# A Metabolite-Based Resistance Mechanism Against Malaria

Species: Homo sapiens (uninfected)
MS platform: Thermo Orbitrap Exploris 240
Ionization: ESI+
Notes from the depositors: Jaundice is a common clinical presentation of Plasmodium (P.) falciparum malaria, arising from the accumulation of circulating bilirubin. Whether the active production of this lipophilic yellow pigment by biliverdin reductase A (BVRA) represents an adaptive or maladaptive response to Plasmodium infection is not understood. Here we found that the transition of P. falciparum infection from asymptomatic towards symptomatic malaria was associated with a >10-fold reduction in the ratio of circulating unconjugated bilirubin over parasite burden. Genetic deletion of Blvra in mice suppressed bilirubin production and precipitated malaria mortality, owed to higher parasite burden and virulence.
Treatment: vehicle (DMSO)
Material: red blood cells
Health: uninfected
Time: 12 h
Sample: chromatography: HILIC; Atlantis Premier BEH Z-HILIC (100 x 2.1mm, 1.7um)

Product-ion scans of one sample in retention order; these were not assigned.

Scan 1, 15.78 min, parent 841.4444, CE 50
1) [820.481,328]
2) [813.423,161]
3) [795.420,198]
4) [773.415,162]
5) [772.931,257]
6) [772.426,294]
7) [768.444,386]
8) [767.439,1000]
9) [750.438,181]
10) [749.441,284]
11) [726.385,189]
12) [693.378,168]
13) [656.369,217]
14) [655.362,414]
15) [654.358,918]
16) [637.318,178]
17) [636.845,174]
18) [621.346,185]
19) [566.301,169]
20) [553.307,449]
21) [546.261,220]
22) [538.225,233]
23) [524.248,296]
24) [497.215,163]
25) [467.188,359]
26) [453.211,163]
27) [412.220,167]
28) [400.162,177]

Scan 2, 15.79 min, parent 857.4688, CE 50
1) [789.979,974]
2) [726.417,1000]

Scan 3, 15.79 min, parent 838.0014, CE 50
1) [285.906,354]
2) [272.942,399]
3) [266.201,395]
4) [203.182,393]
5) [120.081,381]
6) [110.071,1000]

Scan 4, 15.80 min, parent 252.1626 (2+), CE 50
1) [375.222,151]
2) [374.241,40]
3) [329.219,42]
4) [252.165,45]
5) [243.650,46]
6) [243.157,30]
7) [240.133,26]
8) [234.153,27]
9) [228.421,24]
10) [228.172,73]
11) [183.149,39]
12) [169.096,108]
13) [152.070,28]
14) [133.615,54]
15) [133.596,30]
16) [130.086,71]
17) [129.102,130]
18) [127.087,67]
19) [117.102,353]
20) [102.055,27]
21) [100.592,44]
22) [100.076,256]
23) [85.084,21]
24) [85.065,61]
25) [84.081,1000]
26) [84.044,83]
27) [82.065,51]
28) [67.054,60]
29) [60.081,80]
30) [58.065,94]
31) [56.050,83]

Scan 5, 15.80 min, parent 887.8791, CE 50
1) [274.297,308]
2) [228.422,437]
3) [133.811,279]
4) [129.102,560]
5) [111.448,398]
6) [110.072,1000]

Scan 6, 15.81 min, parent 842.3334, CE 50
1) [767.444,794]
2) [724.124,575]
3) [654.358,1000]
4) [594.291,652]
5) [487.304,561]
6) [422.141,647]

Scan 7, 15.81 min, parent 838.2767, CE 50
1) [565.779,355]
2) [493.715,363]
3) [382.081,377]
4) [370.268,342]
5) [265.074,352]
6) [261.837,312]
7) [142.824,316]
8) [129.102,416]
9) [120.081,491]
10) [117.951,351]
11) [117.151,451]
12) [110.071,1000]

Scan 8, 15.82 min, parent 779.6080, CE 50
1) [725.926,1000]

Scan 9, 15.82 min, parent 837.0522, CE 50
1) [650.796,159]
2) [129.102,217]
3) [120.081,267]
4) [110.071,1000]

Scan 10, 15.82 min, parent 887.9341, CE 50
1) [152.830,154]
2) [129.103,402]
3) [110.353,178]
4) [110.071,1000]

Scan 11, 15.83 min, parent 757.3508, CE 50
1) [753.209,542]
2) [684.366,460]
3) [655.363,564]
4) [654.362,1000]
5) [586.314,436]
6) [467.185,568]

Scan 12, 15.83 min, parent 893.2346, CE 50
1) [882.346,684]
2) [866.504,694]
3) [775.449,596]
4) [767.439,1000]
5) [654.357,822]
